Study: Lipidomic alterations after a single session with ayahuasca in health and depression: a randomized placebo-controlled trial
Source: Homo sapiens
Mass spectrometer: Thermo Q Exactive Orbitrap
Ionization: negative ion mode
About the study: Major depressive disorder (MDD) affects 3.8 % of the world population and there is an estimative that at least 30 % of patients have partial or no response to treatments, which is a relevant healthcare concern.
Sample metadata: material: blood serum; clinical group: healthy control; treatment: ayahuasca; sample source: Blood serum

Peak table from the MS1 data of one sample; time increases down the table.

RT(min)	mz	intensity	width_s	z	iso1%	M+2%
8.66	776.615	2.1e5	6	-	-	-
8.66	113.061	2.1e5	29	-	-	-
8.66	434.860	1.8e5	4	-	-	-
8.68	563.276	4.2e5	23	-	-	-
8.68	141.024	3.7e5	7	-	-	-
8.68	835.534	3.6e5	6	1	44	-
8.68	841.578	3.1e5	27	-	-	-
8.68	271.119	2.2e5	8	-	-	-
8.68	140.972	1.9e5	53	-	-	-
8.68	116.080	1.8e5	4	-	-	-
8.68	243.160	1.7e5	8	-	-	-
8.68	376.296	1.4e5	4	-	-	-
8.68	289.129	1.3e5	4	-	-	-
8.69	391.305	4.4e5	9	-	-	-
8.69	909.550	2.4e5	3	-	-	-
8.69	116.921	1.9e5	9	-	-	-
8.69	393.171	1.9e5	6	-	-	-
8.69	431.228	1.8e5	18	-	-	-
8.69	217.108	1.7e5	21	-	-	-
8.70	846.620	3.1e5	62	-	-	-
8.70	685.600	2.5e5	3	-	-	-
8.70	592.322	2.4e5	6	-	-	-
8.70	695.247	2.1e5	10	-	-	-
8.70	396.984	2.0e5	14	-	-	-
8.71	242.176	4.5e5	12	-	-	-
8.71	687.542	2.8e5	35	-	-	-
8.71	101.061	2.6e5	11	-	-	-
8.71	814.561	2.3e5	4	-	-	-
8.71	414.886	2.1e5	11	-	-	-
8.73	471.292	4.5e5	4	-	-	-
8.73	423.384	3.7e5	30	-	-	-
8.73	517.279	3.5e5	6	-	-	-
8.73	116.328	3.3e5	58	-	-	-
8.73	387.026	3.1e5	33	-	-	-
8.73	369.301	2.9e5	19	-	-	-
8.73	487.209	2.5e5	9	-	-	-
8.73	215.010	2.3e5	18	-	-	-
8.73	387.203	2.3e5	19	-	-	-
8.73	479.306	2.0e5	8	-	-	-
8.73	271.228	1.9e5	5	-	-	-
